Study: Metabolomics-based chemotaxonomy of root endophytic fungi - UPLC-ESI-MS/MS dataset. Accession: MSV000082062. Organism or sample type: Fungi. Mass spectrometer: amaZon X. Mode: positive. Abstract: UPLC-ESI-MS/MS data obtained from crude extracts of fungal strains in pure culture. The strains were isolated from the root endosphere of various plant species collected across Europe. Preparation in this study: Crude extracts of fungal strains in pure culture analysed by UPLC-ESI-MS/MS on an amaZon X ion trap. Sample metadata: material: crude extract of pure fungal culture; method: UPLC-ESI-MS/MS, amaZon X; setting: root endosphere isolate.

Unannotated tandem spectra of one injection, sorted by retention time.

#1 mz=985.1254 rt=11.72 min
add_peak(957.651, 999)  add_peak(956.682, 776)  add_peak(958.651, 393)  add_peak(843.605, 190)  add_peak(844.592, 170)  add_peak(899.583, 168)  add_peak(900.565, 136)  add_peak(786.467, 87)  add_peak(871.634, 78)  add_peak(872.540, 75)  add_peak(966.562, 72)  add_peak(901.579, 66)  add_peak(967.601, 65)  add_peak(845.626, 64)

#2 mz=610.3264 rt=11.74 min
add_peak(378.293, 999)  add_peak(332.133, 596)  add_peak(498.377, 224)  add_peak(379.273, 184)  add_peak(497.261, 146)  add_peak(592.352, 145)  add_peak(509.620, 143)  add_peak(333.159, 136)  add_peak(482.402, 136)  add_peak(429.233, 133)  add_peak(563.168, 123)  add_peak(499.379, 112)  add_peak(590.825, 112)  add_peak(480.291, 111)

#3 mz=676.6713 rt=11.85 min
add_peak(563.252, 999)  add_peak(549.272, 453)  add_peak(336.128, 451)  add_peak(564.267, 295)  add_peak(350.177, 279)  add_peak(463.255, 200)  add_peak(550.239, 152)  add_peak(337.141, 149)  add_peak(449.236, 93)  add_peak(218.100, 89)  add_peak(464.248, 82)  add_peak(351.168, 78)  add_peak(565.267, 58)  add_peak(368.143, 52)

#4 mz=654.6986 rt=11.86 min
add_peak(210.110, 999)  add_peak(196.122, 886)  add_peak(214.145, 529)  add_peak(441.230, 390)  add_peak(541.281, 324)  add_peak(228.147, 323)  add_peak(626.342, 276)  add_peak(527.251, 231)  add_peak(197.135, 140)  add_peak(542.266, 132)  add_peak(211.132, 110)  add_peak(627.302, 100)  add_peak(427.298, 75)  add_peak(200.137, 66)

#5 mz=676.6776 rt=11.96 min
add_peak(563.250, 999)  add_peak(336.158, 466)  add_peak(564.225, 378)  add_peak(549.234, 294)  add_peak(463.211, 267)  add_peak(350.171, 226)  add_peak(337.165, 159)  add_peak(449.197, 146)  add_peak(550.256, 131)  add_peak(218.105, 88)  add_peak(565.270, 79)  add_peak(354.127, 73)  add_peak(351.240, 64)  add_peak(464.203, 59)

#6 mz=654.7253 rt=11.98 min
add_peak(210.131, 999)  add_peak(196.124, 884)  add_peak(214.096, 395)  add_peak(541.245, 378)  add_peak(441.240, 258)  add_peak(527.273, 250)  add_peak(228.122, 245)  add_peak(626.355, 241)  add_peak(197.083, 145)  add_peak(211.159, 128)  add_peak(542.226, 103)  add_peak(427.228, 97)  add_peak(445.011, 80)  add_peak(200.200, 71)

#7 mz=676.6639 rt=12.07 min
add_peak(563.256, 999)  add_peak(336.159, 495)  add_peak(549.241, 432)  add_peak(564.257, 347)  add_peak(350.201, 301)  add_peak(463.233, 229)  add_peak(337.142, 171)  add_peak(550.249, 166)  add_peak(449.243, 90)  add_peak(464.273, 84)  add_peak(351.175, 73)  add_peak(218.095, 70)  add_peak(565.215, 67)  add_peak(232.104, 39)

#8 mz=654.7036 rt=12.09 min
add_peak(210.144, 999)  add_peak(196.146, 778)  add_peak(214.104, 450)  add_peak(441.239, 282)  add_peak(541.334, 281)  add_peak(228.134, 279)  add_peak(527.257, 175)  add_peak(211.141, 150)  add_peak(626.232, 125)  add_peak(427.260, 118)  add_peak(542.327, 105)  add_peak(636.321, 90)  add_peak(314.152, 86)  add_peak(197.124, 80)

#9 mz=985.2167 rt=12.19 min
add_peak(956.680, 999)  add_peak(957.680, 983)  add_peak(958.665, 626)  add_peak(871.506, 126)  add_peak(900.620, 113)  add_peak(843.570, 108)  add_peak(844.604, 99)  add_peak(967.583, 93)  add_peak(870.641, 70)  add_peak(940.625, 68)  add_peak(886.559, 66)  add_peak(787.461, 60)  add_peak(885.575, 55)  add_peak(731.414, 53)

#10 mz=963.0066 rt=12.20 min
add_peak(849.560, 999)  add_peak(850.550, 444)  add_peak(623.380, 397)  add_peak(934.648, 316)  add_peak(340.281, 186)  add_peak(863.539, 170)  add_peak(510.317, 162)  add_peak(637.359, 143)  add_peak(736.440, 132)  add_peak(624.355, 106)  add_peak(750.470, 99)  add_peak(935.703, 98)  add_peak(864.575, 95)  add_peak(792.544, 75)

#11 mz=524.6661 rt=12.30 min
add_peak(359.202, 999)  add_peak(313.287, 695)  add_peak(360.178, 454)  add_peak(359.712, 409)  add_peak(360.696, 222)  add_peak(314.262, 167)  add_peak(357.707, 151)  add_peak(331.204, 149)  add_peak(358.183, 92)  add_peak(387.198, 71)  add_peak(361.195, 71)  add_peak(240.099, 63)  add_peak(239.264, 59)  add_peak(479.200, 46)

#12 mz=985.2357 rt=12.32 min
add_peak(956.671, 999)  add_peak(957.642, 985)  add_peak(958.644, 485)  add_peak(899.548, 129)  add_peak(900.557, 125)  add_peak(871.541, 108)  add_peak(844.547, 73)  add_peak(617.381, 66)  add_peak(843.679, 66)  add_peak(940.611, 62)  add_peak(872.639, 61)  add_peak(787.529, 59)  add_peak(870.561, 57)  add_peak(968.600, 51)
